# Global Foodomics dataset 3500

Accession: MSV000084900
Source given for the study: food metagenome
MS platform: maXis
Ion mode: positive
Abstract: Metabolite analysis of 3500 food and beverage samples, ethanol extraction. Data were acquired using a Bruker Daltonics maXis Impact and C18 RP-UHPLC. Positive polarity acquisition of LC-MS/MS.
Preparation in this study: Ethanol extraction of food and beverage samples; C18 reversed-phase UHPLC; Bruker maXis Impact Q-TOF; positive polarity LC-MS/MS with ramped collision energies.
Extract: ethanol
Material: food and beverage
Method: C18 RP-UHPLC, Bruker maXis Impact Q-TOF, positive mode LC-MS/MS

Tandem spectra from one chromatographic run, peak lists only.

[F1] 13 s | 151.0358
| m/z | I(rel) |
| :--- | :--- |
| 68.9838 | 18.8 |
| 82.0140 | 9.5 |
| 86.9938 | 78.7 |
| 87.9949 | 8.8 |
| 88.9917 | 7.3 |
| 96.9894 | 12.6 |
| 100.0242 | 19.5 |
| 105.0036 | 100.0 |
| 106.0044 | 17.5 |
| 107.0016 | 9.6 |
| 110.0084 | 14.1 |
| 118.0356 | 17.5 |
| 123.0142 | 43.8 |
| 124.0169 | 6.9 |
| 125.0118 | 7.1 |
| 128.0193 | 46.1 |
| 129.0205 | 8.1 |
| 146.0289 | 24.6 |

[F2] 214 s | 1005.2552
| m/z | I(rel) |
| :--- | :--- |
| 147.0431 | 3.6 |
| 287.0559 | 100.0 |
| 288.0586 | 16.3 |
| 289.0571 | 2.6 |
| 449.1103 | 11.7 |
| 647.1598 | 3.1 |
| 843.1973 | 34.4 |
| 844.1445 | 2.7 |
| 844.2021 | 19.0 |
| 845.2067 | 5.1 |
| 1005.2488 | 21.4 |

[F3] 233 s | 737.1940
| m/z | I(rel) |
| :--- | :--- |
| 119.0498 | 3.2 |
| 127.0374 | 3.8 |
| 147.0445 | 100.0 |
| 148.0469 | 10.6 |
| 163.0385 | 88.9 |
| 164.0385 | 6.1 |
| 181.0533 | 3.0 |
| 287.0572 | 4.8 |
| 307.0804 | 8.4 |
| 325.0984 | 3.9 |
| 326.0965 | 4.1 |
| 395.0999 | 8.0 |
| 453.1284 | 2.0 |
| 471.1315 | 4.4 |
| 569.1000 | 2.1 |
| 587.1143 | 4.9 |

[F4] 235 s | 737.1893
| m/z | I(rel) |
| :--- | :--- |
| 147.0436 | 94.9 |
| 148.0465 | 4.2 |
| 151.0379 | 2.6 |
| 162.9959 | 4.4 |
| 163.0390 | 100.0 |
| 164.0431 | 12.1 |
| 181.0484 | 4.5 |
| 287.0581 | 5.5 |
| 307.0841 | 8.7 |
| 325.0933 | 12.6 |
| 395.0969 | 6.1 |
| 471.1334 | 4.6 |

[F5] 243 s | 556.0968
| m/z | I(rel) |
| :--- | :--- |
| 153.0184 | 38.7 |
| 163.0388 | 9.1 |
| 171.0294 | 5.4 |
| 174.9995 | 4.3 |
| 271.0432 | 5.0 |
| 289.0707 | 100.0 |
| 290.0742 | 14.9 |
| 311.0526 | 46.6 |
| 312.0553 | 3.8 |
| 317.0503 | 10.6 |
| 345.0284 | 5.6 |
| 363.0388 | 18.2 |
| 381.0511 | 13.4 |
| 405.0536 | 5.0 |
| 473.1060 | 5.5 |
| 489.0687 | 5.1 |
| 507.0822 | 5.3 |
| 515.1186 | 6.0 |

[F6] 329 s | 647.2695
| m/z | I(rel) |
| :--- | :--- |
| 127.0382 | 2.9 |
| 153.0184 | 28.6 |
| 154.0228 | 2.4 |
| 161.1360 | 5.0 |
| 163.0381 | 6.4 |
| 171.0302 | 4.3 |
| 195.0294 | 5.6 |
| 261.0392 | 2.6 |
| 289.0707 | 100.0 |
| 290.0742 | 18.6 |
| 291.0772 | 2.6 |
| 300.2195 | 2.6 |
| 323.1850 | 3.4 |
| 337.1041 | 13.7 |

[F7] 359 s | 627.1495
| m/z | I(rel) |
| :--- | :--- |
| 123.0434 | 5.7 |
| 135.0475 | 5.5 |
| 163.0397 | 92.3 |
| 164.0400 | 12.0 |
| 267.0682 | 11.7 |
| 268.0730 | 4.8 |
| 269.0822 | 4.4 |
| 295.0601 | 13.4 |
| 296.0615 | 8.1 |
| 313.0751 | 6.4 |
| 416.9872 | 4.4 |
| 447.1097 | 14.3 |
| 542.0120 | 8.9 |
| 560.0209 | 4.7 |
| 622.0410 | 4.2 |
| 623.0334 | 11.8 |
| 624.0347 | 100.0 |
| 625.0365 | 14.7 |

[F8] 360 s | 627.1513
| m/z | I(rel) |
| :--- | :--- |
| 135.0427 | 4.5 |
| 163.0381 | 63.7 |
| 164.0410 | 3.8 |
| 205.0497 | 3.8 |
| 267.0701 | 4.5 |
| 268.0737 | 6.2 |
| 295.0639 | 7.9 |
| 296.0645 | 6.7 |
| 313.0739 | 5.2 |
| 447.1111 | 5.0 |
| 541.0086 | 4.6 |
| 542.0093 | 9.2 |
| 560.0171 | 4.3 |
| 622.0195 | 5.2 |
| 623.0330 | 9.9 |
| 624.0336 | 100.0 |
| 625.0435 | 17.9 |

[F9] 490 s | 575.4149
| m/z | I(rel) |
| :--- | :--- |
| 291.2367 | 3.9 |
| 575.4158 | 100.0 |

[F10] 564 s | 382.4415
| m/z | I(rel) |
| :--- | :--- |
| 161.1339 | 6.7 |
| 382.4417 | 100.0 |

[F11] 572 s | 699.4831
| m/z | I(rel) |
| :--- | :--- |
| 83.0855 | 3.4 |
| 121.1025 | 4.5 |
| 123.1185 | 6.7 |
| 183.0414 | 8.0 |
| 239.2383 | 7.6 |
| 247.2396 | 3.2 |
| 263.2378 | 7.5 |
| 265.2519 | 7.9 |
| 313.2713 | 11.9 |
| 337.2760 | 5.1 |
| 339.2899 | 4.4 |
| 573.4844 | 3.7 |
| 575.5048 | 70.9 |
| 576.5043 | 27.8 |
| 577.5198 | 100.0 |
| 578.5258 | 21.8 |
| 601.5164 | 6.3 |
| 699.4797 | 58.3 |

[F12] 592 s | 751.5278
| m/z | I(rel) |
| :--- | :--- |
| 148.9971 | 100.0 |
| 311.2632 | 11.1 |
| 335.2527 | 8.3 |
| 469.2661 | 6.6 |
| 470.2766 | 6.8 |
| 577.5244 | 14.9 |
| 579.5472 | 6.7 |
| 601.5233 | 11.7 |
| 602.5325 | 10.4 |
| 603.5410 | 20.6 |
| 604.5312 | 9.6 |
| 623.5081 | 13.2 |
| 624.4926 | 8.6 |
| 625.5161 | 48.2 |
| 626.5131 | 16.4 |
| 748.5012 | 18.6 |
| 749.5079 | 29.2 |
| 751.5199 | 65.9 |

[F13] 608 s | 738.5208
| m/z | I(rel) |
| :--- | :--- |
| 121.0996 | 5.6 |
| 148.9996 | 5.4 |
| 184.0815 | 4.5 |
| 263.2395 | 6.3 |
| 277.1791 | 6.4 |
| 307.2923 | 5.8 |
| 421.2356 | 4.7 |
| 597.4883 | 100.0 |
| 598.4912 | 35.5 |
| 599.4961 | 6.8 |
| 611.4334 | 7.2 |
| 735.4535 | 12.9 |
| 736.4637 | 5.1 |

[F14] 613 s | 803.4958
| m/z | I(rel) |
| :--- | :--- |
| 101.0721 | 9.3 |
| 261.2193 | 14.8 |
| 335.1552 | 14.8 |
| 335.2597 | 31.4 |
| 336.2619 | 11.1 |
| 337.1421 | 7.1 |
| 407.1696 | 7.0 |
| 497.3093 | 37.4 |
| 498.3147 | 17.8 |
| 520.2984 | 12.6 |
| 521.3029 | 16.5 |
| 571.2471 | 8.9 |
| 679.4558 | 23.1 |
| 680.4582 | 15.3 |
| 799.5225 | 100.0 |
| 800.5287 | 96.3 |
| 801.4472 | 6.8 |
| 801.5264 | 19.1 |

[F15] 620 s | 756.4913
| m/z | I(rel) |
| :--- | :--- |
| 148.9971 | 6.0 |
| 161.1344 | 2.0 |
| 184.0740 | 19.1 |
| 261.2221 | 3.0 |
| 313.2794 | 2.4 |
| 314.2723 | 2.2 |
| 335.2622 | 2.4 |
| 337.1705 | 3.1 |
| 339.1671 | 2.0 |
| 605.5405 | 2.7 |
| 627.5264 | 4.9 |
| 629.5509 | 6.3 |
| 630.5480 | 2.9 |
| 733.5000 | 4.0 |
| 733.9883 | 5.0 |
| 752.5223 | 2.3 |
| 753.5402 | 5.8 |
| 756.4915 | 100.0 |

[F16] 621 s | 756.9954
| m/z | I(rel) |
| :--- | :--- |
| 184.0741 | 45.9 |
| 203.0201 | 4.6 |
| 239.2375 | 3.9 |
| 337.1731 | 4.2 |
| 573.5004 | 3.8 |
| 575.5134 | 7.0 |
| 577.5140 | 10.5 |
| 591.3819 | 4.2 |
| 627.5297 | 4.0 |
| 629.5470 | 13.4 |
| 630.5515 | 3.8 |
| 631.5648 | 4.5 |
| 733.4885 | 5.2 |
| 753.5354 | 9.1 |
| 755.4544 | 21.1 |
| 756.9909 | 100.0 |

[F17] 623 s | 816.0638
| m/z | I(rel) |
| :--- | :--- |
| 157.0996 | 2.2 |
| 184.0703 | 4.3 |
| 337.1033 | 2.7 |
| 447.2914 | 2.3 |
| 563.3736 | 3.7 |
| 603.5386 | 2.2 |
| 737.5091 | 2.3 |
| 747.4950 | 2.0 |
| 812.5435 | 2.9 |
| 813.5511 | 2.1 |
| 814.5481 | 20.8 |
| 816.0619 | 100.0 |

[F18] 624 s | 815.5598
| m/z | I(rel) |
| :--- | :--- |
| 184.0741 | 16.2 |
| 186.1248 | 3.8 |
| 311.2611 | 5.6 |
| 337.1064 | 4.5 |
| 577.5057 | 4.0 |
| 686.5586 | 3.9 |
| 687.6378 | 5.2 |
| 688.6503 | 3.8 |
| 812.5634 | 6.1 |
| 812.6143 | 5.2 |
| 815.5607 | 100.0 |

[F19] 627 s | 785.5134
| m/z | I(rel) |
| :--- | :--- |
| 87.0462 | 2.8 |
| 183.0416 | 2.0 |
| 184.0735 | 20.4 |
| 200.1232 | 2.4 |
| 229.1502 | 1.6 |
| 337.1738 | 1.7 |
| 417.2448 | 3.1 |
| 577.5171 | 2.3 |
| 601.5394 | 2.0 |
| 603.5364 | 8.1 |
| 604.5374 | 3.2 |
| 649.4139 | 2.1 |
| 659.5949 | 2.5 |
| 762.5184 | 3.1 |
| 763.0136 | 1.8 |
| 763.4981 | 1.7 |
| 785.5128 | 100.0 |

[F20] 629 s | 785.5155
| m/z | I(rel) |
| :--- | :--- |
| 87.0454 | 2.2 |
| 184.0732 | 15.1 |
| 203.1311 | 1.8 |
| 337.1768 | 1.7 |
| 533.3354 | 2.5 |
| 577.5179 | 3.0 |
| 591.3685 | 2.0 |
| 599.5066 | 1.7 |
| 601.5212 | 3.9 |
| 603.5263 | 4.4 |
| 604.5452 | 2.2 |
| 659.6000 | 3.1 |
| 660.5992 | 2.1 |
| 661.6061 | 1.8 |
| 707.4402 | 1.7 |
| 762.5194 | 2.5 |
| 763.0145 | 4.0 |
| 785.5137 | 100.0 |

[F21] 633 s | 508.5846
| m/z | I(rel) |
| :--- | :--- |
| 282.3153 | 3.4 |
| 508.5833 | 100.0 |

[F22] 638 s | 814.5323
| m/z | I(rel) |
| :--- | :--- |
| 87.0447 | 1.6 |
| 184.0680 | 1.7 |
| 287.1851 | 1.9 |
| 417.2484 | 2.6 |
| 475.2836 | 1.3 |
| 533.3356 | 2.3 |
| 591.3607 | 1.4 |
| 592.3815 | 1.3 |
| 630.5560 | 1.3 |
| 649.4189 | 1.6 |
| 687.6179 | 1.8 |
| 707.4529 | 2.8 |
| 765.4981 | 1.6 |
| 791.5345 | 1.4 |
| 792.0237 | 1.7 |
| 792.5391 | 1.4 |
| 812.5496 | 1.9 |
| 814.5366 | 100.0 |

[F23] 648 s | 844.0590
| m/z | I(rel) |
| :--- | :--- |
| 87.0463 | 1.7 |
| 200.1210 | 2.9 |
| 203.1238 | 1.2 |
| 359.2022 | 1.1 |
| 417.2493 | 3.3 |
| 475.2832 | 1.8 |
| 476.2901 | 1.5 |
| 533.3303 | 2.5 |
| 577.5256 | 1.6 |
| 591.3672 | 1.9 |
| 592.3859 | 2.1 |
| 603.5377 | 1.2 |
| 649.4140 | 2.3 |
| 707.4589 | 2.7 |
| 708.4681 | 1.6 |
| 765.4968 | 1.5 |
| 775.5316 | 2.0 |
| 844.0579 | 100.0 |

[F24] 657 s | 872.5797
| m/z | I(rel) |
| :--- | :--- |
| 200.1249 | 2.6 |
| 203.1261 | 1.6 |
| 359.2099 | 1.7 |
| 475.2910 | 3.3 |
| 533.3322 | 4.5 |
| 649.4128 | 2.9 |
| 707.4316 | 1.6 |
| 707.4681 | 2.3 |
| 708.4629 | 1.6 |
| 823.5457 | 1.4 |
| 849.5751 | 2.3 |
| 850.0858 | 1.9 |
| 870.0917 | 1.3 |
| 870.6133 | 1.7 |
| 872.5782 | 100.0 |

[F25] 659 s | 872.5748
| m/z | I(rel) |
| :--- | :--- |
| 87.0450 | 2.2 |
| 99.0824 | 1.7 |
| 200.1231 | 2.5 |
| 261.1815 | 1.6 |
| 341.1944 | 1.9 |
| 475.2874 | 3.7 |
| 533.3325 | 5.9 |
| 577.5252 | 1.6 |
| 591.3716 | 1.9 |
| 649.4065 | 2.5 |
| 707.4453 | 2.0 |
| 708.4841 | 1.5 |
| 765.4958 | 4.7 |
| 766.4963 | 2.1 |
| 849.5803 | 1.3 |
| 870.1111 | 3.6 |
| 870.6053 | 2.4 |
| 872.5776 | 100.0 |

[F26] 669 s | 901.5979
| m/z | I(rel) |
| :--- | :--- |
| 87.0458 | 1.4 |
| 200.1207 | 3.1 |
| 417.2467 | 2.9 |
| 475.2953 | 4.0 |
| 533.3258 | 2.6 |
| 591.3836 | 2.4 |
| 649.4144 | 2.9 |
| 650.4265 | 1.3 |
| 707.4708 | 1.7 |
| 765.5012 | 1.3 |
| 815.5333 | 1.8 |
| 823.5323 | 2.1 |
| 878.5998 | 1.2 |
| 881.5870 | 1.4 |
| 899.1187 | 2.8 |
| 899.6240 | 1.5 |
| 901.5999 | 100.0 |

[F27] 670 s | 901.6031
| m/z | I(rel) |
| :--- | :--- |
| 200.1245 | 3.4 |
| 206.1359 | 2.2 |
| 475.2880 | 3.2 |
| 533.3342 | 2.7 |
| 591.3727 | 3.3 |
| 649.4062 | 3.8 |
| 707.4573 | 3.4 |
| 708.4534 | 1.9 |
| 765.4811 | 1.9 |
| 899.1230 | 4.3 |
| 899.6279 | 2.4 |
| 901.5979 | 100.0 |

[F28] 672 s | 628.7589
| m/z | I(rel) |
| :--- | :--- |
| 416.3754 | 5.4 |
| 438.2787 | 4.4 |
| 625.3135 | 6.5 |
| 628.7609 | 100.0 |

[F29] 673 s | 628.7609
| m/z | I(rel) |
| :--- | :--- |
| 447.2930 | 6.5 |
| 496.3296 | 3.9 |
| 628.7610 | 100.0 |

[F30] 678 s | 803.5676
| m/z | I(rel) |
| :--- | :--- |
| 335.2620 | 1.3 |
| 341.3063 | 1.1 |
| 519.2947 | 8.6 |
| 520.3038 | 3.0 |
| 521.2987 | 1.1 |
| 525.3386 | 4.7 |
| 526.3455 | 1.1 |
| 747.4872 | 1.0 |
| 760.4459 | 0.8 |
| 799.4739 | 0.8 |
| 800.4905 | 2.2 |
| 801.4617 | 1.0 |
| 803.5645 | 100.0 |

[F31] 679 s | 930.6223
| m/z | I(rel) |
| :--- | :--- |
| 87.0474 | 2.3 |
| 200.1221 | 2.6 |
| 203.1291 | 1.6 |
| 475.2899 | 2.9 |
| 533.3322 | 4.9 |
| 534.3339 | 1.5 |
| 591.3611 | 1.8 |
| 649.4131 | 1.9 |
| 707.4574 | 3.8 |
| 765.5031 | 2.3 |
| 766.4916 | 2.6 |
| 844.0598 | 1.9 |
| 881.5701 | 1.9 |
| 928.1417 | 2.3 |
| 928.6390 | 3.9 |
| 930.6187 | 100.0 |

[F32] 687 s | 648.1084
| m/z | I(rel) |
| :--- | :--- |
| 337.1068 | 44.2 |
| 338.1097 | 5.5 |
| 648.1068 | 100.0 |

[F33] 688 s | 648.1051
| m/z | I(rel) |
| :--- | :--- |
| 337.1049 | 30.6 |
| 338.1087 | 6.6 |
| 351.2183 | 2.2 |
| 632.4276 | 3.8 |
| 632.7590 | 2.3 |
| 648.1052 | 100.0 |

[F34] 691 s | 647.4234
| m/z | I(rel) |
| :--- | :--- |
| 157.1004 | 4.3 |
| 175.1346 | 3.7 |
| 337.1058 | 37.7 |
| 409.2657 | 4.1 |
| 496.3253 | 4.2 |
| 583.3914 | 3.7 |
| 632.4207 | 5.8 |
| 632.7682 | 6.6 |
| 647.4242 | 100.0 |

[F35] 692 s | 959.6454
| m/z | I(rel) |
| :--- | :--- |
| 87.0429 | 3.6 |
| 175.1357 | 2.3 |
| 200.1274 | 2.7 |
| 229.1425 | 2.8 |
| 417.2454 | 4.7 |
| 475.2961 | 2.6 |
| 533.3223 | 2.3 |
| 707.4581 | 5.6 |
| 708.4592 | 2.2 |
| 765.5016 | 5.1 |
| 823.5466 | 2.5 |
| 873.5771 | 2.6 |
| 957.6674 | 4.6 |
| 959.6375 | 100.0 |

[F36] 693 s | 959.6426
| m/z | I(rel) |
| :--- | :--- |
| 591.3658 | 3.0 |
| 881.5888 | 3.0 |
| 957.1661 | 3.4 |
| 957.6537 | 2.8 |
| 959.6395 | 100.0 |

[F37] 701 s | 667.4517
| m/z | I(rel) |
| :--- | :--- |
| 646.4262 | 4.6 |
| 651.4342 | 8.2 |
| 651.7756 | 3.8 |
| 652.1046 | 4.3 |
| 667.4455 | 100.0 |

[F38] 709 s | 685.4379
| m/z | I(rel) |
| :--- | :--- |
| 683.3715 | 0.5 |
| 685.4380 | 100.0 |

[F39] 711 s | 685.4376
| m/z | I(rel) |
| :--- | :--- |
| 685.4376 | 100.0 |

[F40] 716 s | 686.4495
| m/z | I(rel) |
| :--- | :--- |
| 359.2038 | 3.1 |
| 510.3379 | 4.4 |
| 671.1140 | 4.7 |
| 683.4396 | 3.2 |
| 686.4489 | 100.0 |

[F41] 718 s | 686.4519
| m/z | I(rel) |
| :--- | :--- |
| 670.7921 | 7.8 |
| 671.1191 | 3.6 |
| 686.4526 | 100.0 |

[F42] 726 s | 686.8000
| m/z | I(rel) |
| :--- | :--- |
| 409.2756 | 2.6 |
| 438.7924 | 2.5 |
| 467.3020 | 3.5 |
| 670.8106 | 3.0 |
| 686.8014 | 100.0 |

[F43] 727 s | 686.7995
| m/z | I(rel) |
| :--- | :--- |
| 389.2435 | 2.1 |
| 409.2729 | 2.9 |
| 621.4124 | 2.1 |
| 683.3727 | 2.2 |
| 686.8007 | 100.0 |

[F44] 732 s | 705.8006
| m/z | I(rel) |
| :--- | :--- |
| 319.0110 | 3.6 |
| 365.1262 | 4.0 |
| 577.5222 | 20.2 |
| 578.5186 | 11.5 |
| 690.1292 | 4.5 |
| 690.4634 | 4.6 |
| 705.8005 | 100.0 |

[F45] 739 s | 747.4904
| m/z | I(rel) |
| :--- | :--- |
| 148.9974 | 30.2 |
| 167.0096 | 3.4 |
| 301.2113 | 7.2 |
| 302.2159 | 3.9 |
| 327.2286 | 4.6 |
| 465.2334 | 2.8 |
| 467.2584 | 4.6 |
| 469.2679 | 7.4 |
| 491.2510 | 7.4 |
| 601.5157 | 3.7 |
| 603.5377 | 8.9 |
| 604.5400 | 4.1 |
| 623.5061 | 4.1 |
| 625.5175 | 14.0 |
| 626.5356 | 6.6 |
| 676.5839 | 7.4 |
| 745.4786 | 19.0 |
| 747.4916 | 100.0 |

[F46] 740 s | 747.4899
| m/z | I(rel) |
| :--- | :--- |
| 148.9989 | 34.7 |
| 167.0065 | 5.3 |
| 170.9798 | 7.7 |
| 301.2103 | 9.4 |
| 327.2244 | 4.6 |
| 443.2501 | 6.0 |
| 465.2419 | 3.8 |
| 466.2365 | 3.7 |
| 469.2689 | 8.5 |
| 491.2487 | 8.4 |
| 601.5183 | 4.0 |
| 603.5359 | 9.8 |
| 604.5294 | 5.6 |
| 625.5175 | 12.2 |
| 626.5208 | 4.3 |
| 676.5887 | 5.2 |
| 745.4804 | 21.7 |
| 747.4932 | 100.0 |

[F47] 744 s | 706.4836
| m/z | I(rel) |
| :--- | :--- |
| 365.1339 | 5.4 |
| 409.2748 | 5.3 |
| 577.5171 | 14.1 |
| 578.5238 | 5.1 |
| 690.8037 | 3.9 |
| 706.4848 | 100.0 |

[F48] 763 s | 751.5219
| m/z | I(rel) |
| :--- | :--- |
| 148.9968 | 100.0 |
| 149.9992 | 5.4 |
| 167.0056 | 14.0 |
| 467.2522 | 5.9 |
| 469.2678 | 7.3 |
| 601.5135 | 8.1 |
| 603.5367 | 34.2 |
| 604.5413 | 15.6 |
| 623.5032 | 6.7 |
| 624.4954 | 5.4 |
| 625.5187 | 52.4 |
| 626.5219 | 22.0 |
| 643.5201 | 5.3 |
| 725.4897 | 8.3 |
| 747.5043 | 6.8 |
| 748.4952 | 73.1 |
| 749.5049 | 35.1 |
| 751.5234 | 70.8 |

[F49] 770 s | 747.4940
| m/z | I(rel) |
| :--- | :--- |
| 148.9965 | 27.5 |
| 167.0093 | 5.4 |
| 170.9812 | 3.7 |
| 301.2112 | 12.7 |
| 443.2649 | 3.6 |
| 469.2597 | 7.7 |
| 491.2538 | 4.4 |
| 603.5319 | 6.5 |
| 604.5457 | 5.5 |
| 623.5091 | 4.6 |
| 625.5205 | 21.5 |
| 626.5185 | 5.7 |
| 744.1654 | 18.4 |
| 744.4963 | 28.3 |
| 744.8303 | 13.2 |
| 745.1567 | 10.4 |
| 745.4803 | 27.3 |
| 747.4901 | 100.0 |

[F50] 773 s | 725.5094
| m/z | I(rel) |
| :--- | :--- |
| 148.9970 | 100.0 |
| 167.0096 | 12.3 |
| 265.2545 | 3.5 |
| 443.2543 | 4.0 |
| 467.2416 | 3.7 |
| 469.2735 | 8.5 |
| 575.5075 | 10.9 |
| 577.5185 | 24.7 |
| 578.5244 | 14.0 |
| 597.4840 | 6.4 |
| 598.4953 | 3.8 |
| 599.5030 | 42.8 |
| 600.5066 | 20.8 |
| 601.5157 | 4.7 |
| 603.5341 | 5.8 |
| 685.4370 | 7.0 |
| 723.4913 | 13.5 |
| 725.5056 | 94.1 |
